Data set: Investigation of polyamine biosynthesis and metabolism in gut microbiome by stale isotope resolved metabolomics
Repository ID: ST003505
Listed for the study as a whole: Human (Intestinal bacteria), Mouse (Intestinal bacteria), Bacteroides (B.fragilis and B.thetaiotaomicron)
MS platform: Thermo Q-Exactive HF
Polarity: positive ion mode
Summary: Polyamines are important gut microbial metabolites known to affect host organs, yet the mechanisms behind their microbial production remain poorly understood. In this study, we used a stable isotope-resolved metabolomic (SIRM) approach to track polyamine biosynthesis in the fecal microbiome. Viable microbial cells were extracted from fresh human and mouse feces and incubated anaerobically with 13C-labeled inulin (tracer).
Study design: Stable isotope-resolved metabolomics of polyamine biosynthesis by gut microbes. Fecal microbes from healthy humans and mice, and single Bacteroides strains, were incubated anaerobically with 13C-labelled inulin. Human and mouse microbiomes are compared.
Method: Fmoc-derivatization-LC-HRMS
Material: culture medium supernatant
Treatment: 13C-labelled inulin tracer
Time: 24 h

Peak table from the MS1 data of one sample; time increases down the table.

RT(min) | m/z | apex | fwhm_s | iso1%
10.22 | 91.039 | 7.7e5 | 12 | 4
10.22 | 79.055 | 7.3e5 | 8 | -
10.23 | 104.050 | 9.7e5 | 2 | -
10.27 | 89.060 | 1.4e6 | 5 | -
10.27 | 136.021 | 1.1e6 | 3 | -
10.27 | 116.053 | 1.0e6 | 3 | -
10.28 | 88.113 | 1.5e6 | 3 | -
10.31 | 101.096 | 7.7e5 | 10 | -
10.31 | 130.200 | 5.1e5 | 2 | -
10.31 | 81.070 | 9.7e5 | 3 | -
10.32 | 136.021 | 1.0e6 | 6 | -
10.32 | 101.060 | 2.3e6 | 4 | -
10.32 | 80.050 | 9.5e5 | 10 | -
10.32 | 116.071 | 7.3e5 | 7 | 5
10.32 | 79.055 | 6.9e5 | 9 | -
10.32 | 130.198 | 6.0e5 | 2 | -
10.34 | 102.128 | 1.5e6 | 4 | -
10.35 | 323.211 | 7.4e5 | 6 | 28
10.36 | 89.060 | 1.4e6 | 2 | -
10.37 | 101.060 | 2.7e6 | 3 | -
10.39 | 81.070 | 9.8e5 | 3 | -
10.40 | 101.060 | 2.7e6 | 2 | -
10.40 | 114.092 | 1.7e6 | 10 | -
10.40 | 89.060 | 1.5e6 | 9 | -
10.40 | 136.021 | 1.0e6 | 5 | -
10.43 | 101.060 | 2.5e6 | 2 | -
10.43 | 102.128 | 1.6e6 | 4 | 8
10.44 | 204.138 | 8.7e5 | 7 | -
10.45 | 116.053 | 9.6e5 | 28 | -
10.45 | 131.156 | 8.5e5 | 8 | -
10.46 | 136.021 | 1.1e6 | 2 | -
10.47 | 88.113 | 1.8e6 | 7 | -
10.47 | 124.087 | 6.1e5 | 52 | -
10.47 | 102.128 | 1.6e6 | 4 | -
10.48 | 101.096 | 7.4e5 | 3 | -
10.50 | 136.021 | 1.1e6 | 9 | -
10.50 | 81.070 | 9.5e5 | 4 | -
10.51 | 101.060 | 2.4e6 | 3 | -
10.53 | 81.070 | 9.1e5 | 5 | -
10.54 | 88.113 | 1.7e6 | 2 | -
10.54 | 102.128 | 1.5e6 | 2 | -
10.56 | 80.050 | 9.9e5 | 11 | -
10.57 | 88.113 | 1.8e6 | 2 | -
10.57 | 192.089 | 5.6e5 | 5 | 10
10.58 | 102.128 | 1.9e6 | 2 | -
10.59 | 101.060 | 2.3e6 | 5 | -
10.60 | 79.055 | 6.1e5 | 4 | 10
10.61 | 89.060 | 1.3e6 | 6 | -
10.62 | 81.070 | 9.7e5 | 5 | -
10.62 | 101.096 | 6.8e5 | 13 | -
10.62 | 102.128 | 2.0e6 | 4 | -
10.62 | 88.113 | 2.0e6 | 5 | 8
10.63 | 91.039 | 7.7e5 | 25 | -
10.66 | 130.155 | 2.0e6 | 10 | -
10.66 | 130.154 | 2.2e6 | 8 | -
10.66 | 131.156 | 1.0e6 | 2 | -
10.66 | 130.119 | 7.1e5 | 4 | -
10.67 | 101.060 | 2.1e6 | 2 | -
10.67 | 89.060 | 1.3e6 | 3 | -
10.67 | 131.157 | 7.4e5 | 1 | -
10.70 | 136.021 | 1.0e6 | 27 | -
10.71 | 80.050 | 1.0e6 | 10 | -
10.72 | 88.113 | 1.7e6 | 3 | -
10.72 | 89.060 | 1.3e6 | 8 | -
10.72 | 130.199 | 6.6e5 | 6 | -
10.73 | 81.070 | 9.2e5 | 3 | -
10.74 | 101.060 | 2.3e6 | 11 | -
10.74 | 131.156 | 7.9e5 | 2 | -
10.76 | 130.165 | 2.9e6 | 1 | -
10.76 | 88.113 | 1.7e6 | 2 | -
10.76 | 130.167 | 9.2e5 | 1 | -
10.76 | 130.166 | 8.4e5 | 2 | -
10.77 | 81.070 | 8.8e5 | 3 | -
10.77 | 99.513 | 5.4e5 | 18 | -
10.80 | 130.118 | 7.7e5 | 6 | -
10.81 | 277.179 | 6.6e5 | 7 | 17
10.82 | 114.091 | 1.6e6 | 4 | -
10.82 | 130.119 | 6.5e5 | 1 | -
10.83 | 131.165 | 5.0e5 | 3 | 16
10.83 | 130.155 | 2.4e6 | 3 | -
10.83 | 130.154 | 2.1e6 | 5 | -
10.83 | 81.070 | 1.0e6 | 3 | -
10.83 | 130.121 | 6.7e5 | 3 | -
10.84 | 89.060 | 1.2e6 | 7 | -
10.84 | 116.053 | 8.9e5 | 25 | -
10.84 | 101.096 | 7.3e5 | 15 | -
10.84 | 79.055 | 6.4e5 | 43 | -
10.85 | 104.050 | 6.8e5 | 4 | -
10.86 | 124.087 | 5.4e5 | 1 | -
10.87 | 88.113 | 2.0e6 | 8 | 7
10.87 | 130.199 | 8.8e5 | 4 | 12
10.87 | 114.091 | 1.5e6 | 8 | -
10.89 | 130.119 | 6.7e5 | 2 | -
10.91 | 102.128 | 1.9e6 | 3 | -
10.91 | 81.070 | 8.7e5 | 17 | -
10.91 | 104.050 | 6.6e5 | 7 | -
10.95 | 101.060 | 2.2e6 | 2 | -
10.95 | 130.120 | 5.9e5 | 3 | 13
10.95 | 91.039 | 5.8e5 | 4 | -
10.97 | 114.091 | 1.5e6 | 3 | -
10.99 | 101.060 | 2.1e6 | 9 | -
10.99 | 88.113 | 1.9e6 | 4 | -
11.00 | 99.513 | 5.0e5 | 16 | -
11.01 | 99.081 | 2.7e6 | 1 | -
11.03 | 259.190 | 9.0e5 | 7 | 14
11.04 | 114.091 | 1.4e6 | 7 | -
11.04 | 130.199 | 7.6e5 | 2 | -
11.05 | 131.156 | 1.0e6 | 3 | -
11.06 | 130.199 | 7.4e5 | 1 | -
11.07 | 177.164 | 6.8e5 | 7 | 19
11.09 | 88.113 | 2.0e6 | 6 | -
11.09 | 131.156 | 9.6e5 | 4 | -
11.09 | 130.119 | 7.9e5 | 3 | 10
11.10 | 102.128 | 2.1e6 | 10 | -
11.10 | 89.060 | 1.2e6 | 10 | -
11.10 | 153.127 | 1.1e6 | 36 | -
11.10 | 91.039 | 6.0e5 | 5 | -
11.11 | 130.119 | 7.7e5 | 2 | 11
11.12 | 130.198 | 7.9e5 | 3 | 8
11.13 | 89.060 | 9.0e5 | 1 | -
11.14 | 130.119 | 8.3e5 | 2 | -
11.15 | 130.120 | 7.5e5 | 1 | -
11.16 | 131.156 | 8.0e5 | 2 | -
11.17 | 130.154 | 2.4e6 | 12 | -
11.17 | 130.199 | 8.1e5 | 4 | -
11.17 | 91.039 | 5.7e5 | 27 | -
11.18 | 121.028 | 9.0e5 | 3 | -
11.18 | 273.184 | 5.9e5 | 7 | -
11.20 | 130.119 | 7.4e5 | 3 | -
11.20 | 149.017 | 6.6e5 | 3 | -
11.21 | 121.028 | 1.6e6 | 2 | -
11.21 | 89.060 | 1.2e6 | 13 | 5
11.21 | 303.180 | 5.6e5 | 6 | -
11.21 | 99.081 | 2.4e6 | 4 | -
11.21 | 116.053 | 6.4e5 | 32 | -
11.22 | 317.114 | 8.1e5 | 5 | 24
11.23 | 101.060 | 1.7e6 | 4 | -
11.24 | 102.128 | 2.2e6 | 8 | -
11.24 | 88.113 | 2.2e6 | 13 | -
11.24 | 81.070 | 8.0e5 | 31 | -
11.25 | 121.028 | 1.8e6 | 4 | -
11.25 | 131.156 | 1.2e6 | 8 | -
11.25 | 302.144 | 1.0e6 | 9 | -
11.27 | 130.199 | 8.5e5 | 4 | -
11.29 | 130.118 | 6.7e5 | 2 | -
11.32 | 130.199 | 8.4e5 | 4 | -
11.33 | 101.060 | 1.5e6 | 7 | -
11.34 | 104.050 | 5.6e5 | 3 | -
11.35 | 88.113 | 2.3e6 | 2 | -
11.35 | 131.156 | 1.2e6 | 5 | -
11.35 | 114.092 | 1.4e6 | 4 | -
11.35 | 80.050 | 1.3e6 | 36 | -
11.37 | 99.081 | 2.2e6 | 14 | -
11.38 | 130.199 | 9.5e5 | 3 | 9
11.39 | 130.118 | 7.4e5 | 1 | -
11.42 | 89.060 | 9.0e5 | 33 | -
11.46 | 101.060 | 1.3e6 | 2 | -
11.46 | 102.128 | 2.4e6 | 7 | -
11.50 | 101.060 | 1.4e6 | 3 | -
11.50 | 114.091 | 1.2e6 | 2 | -
11.51 | 102.128 | 2.2e6 | 3 | -
11.53 | 130.119 | 8.6e5 | 3 | -
11.54 | 130.199 | 7.1e5 | 2 | -
11.56 | 131.157 | 1.1e6 | 2 | -
11.57 | 107.049 | 2.6e6 | 3 | -
11.57 | 101.060 | 1.3e6 | 8 | -
11.57 | 80.050 | 1.1e6 | 11 | -
11.58 | 131.156 | 1.3e6 | 4 | -
11.62 | 114.091 | 1.2e6 | 6 | -
11.63 | 102.128 | 2.5e6 | 2 | -
11.63 | 88.113 | 2.3e6 | 4 | -
11.63 | 131.156 | 1.2e6 | 3 | -
11.66 | 99.081 | 1.5e6 | 2 | -
11.68 | 107.049 | 2.4e6 | 6 | -
11.69 | 102.128 | 2.8e6 | 5 | -
11.69 | 99.081 | 1.4e6 | 2 | -
11.70 | 101.060 | 1.2e6 | 39 | -
11.72 | 102.128 | 2.2e6 | 4 | -
11.73 | 99.081 | 1.4e6 | 6 | -
11.74 | 107.049 | 2.0e6 | 1 | -
11.74 | 131.156 | 1.2e6 | 4 | -
11.75 | 88.113 | 2.3e6 | 8 | 7
11.75 | 114.092 | 1.2e6 | 6 | -
11.77 | 107.049 | 2.1e6 | 7 | -
11.77 | 131.156 | 1.3e6 | 5 | -
11.84 | 102.128 | 2.5e6 | 3 | -
11.84 | 130.198 | 9.0e5 | 4 | -
11.87 | 88.113 | 2.4e6 | 5 | -
11.89 | 99.081 | 1.4e6 | 36 | -
11.89 | 131.156 | 1.3e6 | 5 | -
11.91 | 102.128 | 2.5e6 | 4 | -
11.91 | 80.050 | 1.2e6 | 18 | -
11.92 | 130.199 | 1.1e6 | 7 | 10
11.93 | 130.118 | 8.5e5 | 2 | -
11.95 | 88.113 | 2.4e6 | 4 | -
11.95 | 107.049 | 1.8e6 | 5 | -
12.01 | 102.128 | 2.6e6 | 2 | -
12.01 | 131.156 | 1.3e6 | 6 | -
12.01 | 114.091 | 1.1e6 | 10 | -
12.08 | 88.113 | 2.5e6 | 4 | -
12.08 | 102.128 | 2.6e6 | 2 | -
12.08 | 131.156 | 1.3e6 | 6 | -
12.11 | 114.092 | 1.0e6 | 5 | -
12.12 | 107.049 | 1.7e6 | 2 | -
12.19 | 88.113 | 2.6e6 | 5 | -
12.19 | 102.128 | 2.5e6 | 5 | -
12.19 | 131.156 | 1.4e6 | 6 | -
12.19 | 114.091 | 1.1e6 | 4 | -
12.21 | 107.049 | 1.5e6 | 7 | -
12.24 | 88.113 | 2.5e6 | 7 | -
12.25 | 131.156 | 1.3e6 | 6 | -
12.28 | 131.165 | 7.2e5 | 2 | -
12.29 | 102.128 | 2.4e6 | 2 | -
12.32 | 101.060 | 6.9e5 | 67 | -
12.34 | 131.156 | 1.4e6 | 6 | -
12.34 | 275.258 | 6.9e5 | 9 | 22
12.37 | 102.128 | 2.7e6 | 3 | -
12.38 | 88.113 | 2.7e6 | 5 | -
12.39 | 130.199 | 1.1e6 | 6 | 10
12.42 | 107.049 | 1.2e6 | 16 | -
12.44 | 130.154 | 2.9e6 | 4 | -
12.44 | 130.119 | 1.2e6 | 3 | 10
12.44 | 114.092 | 1.0e6 | 24 | -
12.45 | 102.128 | 2.8e6 | 4 | -
12.45 | 88.113 | 2.7e6 | 5 | -
12.45 | 80.050 | 1.2e6 | 35 | -
12.48 | 88.113 | 2.4e6 | 2 | -
12.51 | 88.113 | 2.5e6 | 1 | -
12.53 | 102.128 | 2.7e6 | 4 | -
12.56 | 88.113 | 2.5e6 | 4 | -
12.56 | 130.199 | 1.1e6 | 9 | -
12.56 | 128.143 | 6.4e5 | 103 | -
12.59 | 131.156 | 1.4e6 | 4 | -
12.60 | 102.128 | 2.9e6 | 3 | -
12.65 | 102.128 | 2.9e6 | 8 | -
12.66 | 88.113 | 2.5e6 | 3 | -
12.66 | 131.156 | 1.5e6 | 3 | -
12.70 | 131.156 | 1.4e6 | 4 | -
12.71 | 130.197 | 5.9e5 | 1 | -
12.72 | 88.113 | 2.5e6 | 2 | -
12.75 | 130.199 | 1.2e6 | 5 | -
12.76 | 88.113 | 2.8e6 | 2 | -
12.76 | 130.120 | 1.0e6 | 3 | -
12.76 | 130.200 | 7.2e5 | 3 | -
12.78 | 438.378 | 6.7e5 | 14 | 29
12.79 | 114.092 | 1.1e6 | 16 | -
12.79 | 88.113 | 2.6e6 | 3 | -
12.80 | 131.156 | 1.4e6 | 2 | -
12.80 | 482.405 | 6.8e5 | 8 | -
12.83 | 88.113 | 2.3e6 | 2 | -
12.84 | 88.113 | 2.6e6 | 4 | -
12.87 | 131.156 | 1.3e6 | 8 | -
12.90 | 88.113 | 2.5e6 | 2 | -
12.92 | 88.113 | 2.4e6 | 5 | -
12.94 | 102.128 | 2.8e6 | 5 | -
12.95 | 130.155 | 2.4e6 | 3 | -
12.97 | 131.156 | 1.5e6 | 2 | -
12.98 | 352.339 | 5.7e5 | 7 | -
12.98 | 369.299 | 4.8e5 | 7 | -
12.99 | 114.092 | 9.5e5 | 4 | -
13.02 | 130.121 | 9.4e5 | 2 | -
13.04 | 88.113 | 2.9e6 | 5 | -
13.04 | 131.156 | 1.4e6 | 4 | -
13.04 | 101.071 | 7.3e5 | 67 | -
13.04 | 279.231 | 7.3e5 | 56 | -
13.05 | 575.466 | 7.5e5 | 8 | -
13.11 | 88.113 | 2.6e6 | 2 | -
13.11 | 131.156 | 1.5e6 | 6 | -
13.11 | 114.092 | 9.5e5 | 2 | -
13.14 | 597.448 | 7.3e5 | 18 | -
13.14 | 102.128 | 2.8e6 | 4 | -
13.18 | 88.113 | 2.7e6 | 6 | -
13.19 | 131.156 | 1.5e6 | 4 | -
13.21 | 130.119 | 1.0e6 | 4 | -
13.22 | 114.092 | 1.1e6 | 6 | -
13.24 | 131.156 | 1.4e6 | 4 | -
13.27 | 88.113 | 2.8e6 | 1 | -
13.27 | 131.156 | 1.5e6 | 4 | -
13.28 | 80.050 | 1.2e6 | 30 | -
13.30 | 130.120 | 1.2e6 | 2 | -
13.33 | 131.156 | 1.5e6 | 4 | -
13.35 | 88.113 | 2.7e6 | 4 | 8
13.42 | 114.092 | 1.1e6 | 13 | -
13.50 | 131.156 | 1.5e6 | 1 | -
13.51 | 88.113 | 2.7e6 | 6 | -
13.52 | 102.128 | 2.6e6 | 3 | -
13.55 | 130.118 | 6.4e5 | 1 | -
13.55 | 88.113 | 2.7e6 | 3 | -
13.59 | 88.113 | 2.6e6 | 2 | -
13.63 | 114.091 | 9.3e5 | 1 | -
13.63 | 88.113 | 2.7e6 | 2 | -
13.65 | 131.156 | 1.7e6 | 2 | -
13.65 | 130.199 | 1.1e6 | 5 | 11
13.65 | 88.113 | 2.6e6 | 3 | -
13.65 | 130.118 | 1.1e6 | 4 | -
13.66 | 114.092 | 1.1e6 | 18 | -
13.67 | 131.166 | 7.1e5 | 2 | -
13.70 | 131.156 | 1.4e6 | 4 | -
13.73 | 88.113 | 3.0e6 | 3 | -
13.74 | 131.156 | 1.5e6 | 5 | -
13.79 | 88.113 | 2.9e6 | 2 | -
13.82 | 131.156 | 1.3e6 | 1 | -
13.83 | 130.200 | 1.1e6 | 3 | -
13.83 | 130.120 | 9.6e5 | 2 | -
13.87 | 80.050 | 1.3e6 | 35 | -
13.90 | 131.156 | 1.4e6 | 1 | -
13.91 | 131.156 | 1.6e6 | 2 | -
13.91 | 391.284 | 1.3e6 | 23 | 25
13.94 | 130.119 | 1.2e6 | 3 | -
13.95 | 114.092 | 8.4e5 | 2 | -
13.98 | 88.113 | 2.9e6 | 7 | -
13.98 | 131.156 | 1.5e6 | 7 | -
13.99 | 371.101 | 5.6e5 | 11 | -
14.00 | 473.317 | 5.0e5 | 13 | 35
14.02 | 130.119 | 1.2e6 | 3 | -
14.03 | 130.119 | 8.5e5 | 4 | -
14.05 | 88.113 | 2.8e6 | 4 | -
14.06 | 131.156 | 1.5e6 | 4 | -
14.08 | 199.180 | 6.3e5 | 1 | -
14.10 | 130.200 | 8.8e5 | 2 | -
14.11 | 131.156 | 1.5e6 | 3 | -
14.12 | 130.198 | 1.3e6 | 2 | -
14.15 | 131.156 | 1.6e6 | 4 | -
14.18 | 130.198 | 1.1e6 | 3 | -
14.19 | 88.113 | 2.9e6 | 2 | -
14.19 | 130.199 | 1.1e6 | 5 | -
14.25 | 321.315 | 8.2e5 | 15 | -
14.25 | 360.323 | 9.8e5 | 2 | 27
14.30 | 130.199 | 1.2e6 | 5 | -
14.31 | 130.118 | 8.1e5 | 1 | -
14.33 | 130.155 | 2.8e6 | 3 | -
14.35 | 130.199 | 1.2e6 | 3 | -
14.40 | 360.323 | 5.9e5 | 1 | 11
14.41 | 130.119 | 1.2e6 | 2 | -
14.47 | 101.060 | 4.9e5 | 8 | -
14.49 | 131.156 | 1.5e6 | 2 | -
14.57 | 88.113 | 2.7e6 | 4 | -
14.58 | 131.156 | 1.6e6 | 10 | -
14.62 | 130.199 | 1.2e6 | 5 | 10
14.66 | 88.113 | 2.8e6 | 4 | -
14.75 | 131.165 | 7.4e5 | 2 | -
14.75 | 130.197 | 7.0e5 | 2 | -
14.76 | 131.156 | 1.4e6 | 3 | -
14.77 | 131.156 | 1.5e6 | 3 | -
14.78 | 114.091 | 9.4e5 | 6 | -
14.81 | 114.092 | 8.6e5 | 1 | -
14.83 | 88.113 | 2.9e6 | 2 | -
14.83 | 130.119 | 1.2e6 | 3 | -
14.83 | 114.092 | 1.0e6 | 6 | -
14.86 | 131.156 | 1.5e6 | 2 | -
14.87 | 130.120 | 1.0e6 | 3 | -
14.90 | 131.156 | 1.5e6 | 7 | -
14.99 | 88.113 | 2.7e6 | 4 | -
15.01 | 131.156 | 1.7e6 | 5 | -
15.03 | 88.112 | 2.7e6 | 1 | -
15.03 | 100.076 | 5.1e5 | 16 | -
15.05 | 130.199 | 1.1e6 | 5 | -
15.06 | 88.113 | 2.8e6 | 3 | -
15.07 | 131.156 | 1.5e6 | 4 | -
15.10 | 99.081 | 5.6e5 | 8 | -
15.13 | 88.113 | 2.9e6 | 4 | -
15.14 | 131.156 | 1.6e6 | 7 | -
15.17 | 130.199 | 1.2e6 | 6 | -
15.21 | 130.199 | 1.1e6 | 2 | -
15.21 | 131.156 | 1.5e6 | 4 | -
15.22 | 130.149 | 5.3e5 | 2 | -
15.22 | 130.170 | 5.2e5 | 3 | -
15.24 | 88.113 | 2.8e6 | 5 | -
15.25 | 130.119 | 1.2e6 | 3 | -
15.26 | 114.092 | 1.0e6 | 6 | -
15.26 | 130.175 | 4.8e5 | 4 | -
15.27 | 130.120 | 1.0e6 | 2 | -
15.28 | 88.113 | 2.9e6 | 4 | -
15.28 | 132.165 | 1.7e6 | 318 | -
15.28 | 130.199 | 1.3e6 | 4 | -
15.28 | 389.362 | 7.0e5 | 17 | -
15.30 | 131.156 | 1.6e6 | 7 | -
15.30 | 130.118 | 1.2e6 | 3 | -
15.31 | 130.154 | 3.0e6 | 9 | -
15.34 | 88.113 | 2.7e6 | 1 | -
15.37 | 131.157 | 1.1e6 | 1 | -
15.42 | 130.200 | 1.0e6 | 2 | -
15.42 | 101.071 | 8.1e5 | 152 | -
15.48 | 130.167 | 1.2e6 | 4 | -
15.48 | 88.113 | 2.9e6 | 4 | -
15.51 | 124.087 | 2.9e6 | 103 | -
15.51 | 131.156 | 1.8e6 | 5 | -
15.51 | 576.497 | 5.0e5 | 5 | 38
15.52 | 88.113 | 2.8e6 | 2 | -
15.56 | 130.119 | 1.3e6 | 2 | -
15.59 | 131.156 | 1.5e6 | 6 | -
15.65 | 131.156 | 1.6e6 | 6 | -
15.65 | 130.199 | 1.3e6 | 3 | -
15.70 | 114.092 | 1.2e6 | 39 | -
15.70 | 128.143 | 1.1e6 | 76 | -
15.72 | 130.200 | 9.8e5 | 2 | -
15.74 | 130.198 | 1.3e6 | 2 | -
15.75 | 130.168 | 7.3e5 | 10 | -
15.78 | 130.119 | 1.3e6 | 3 | -
15.78 | 101.071 | 6.7e5 | 3 | -
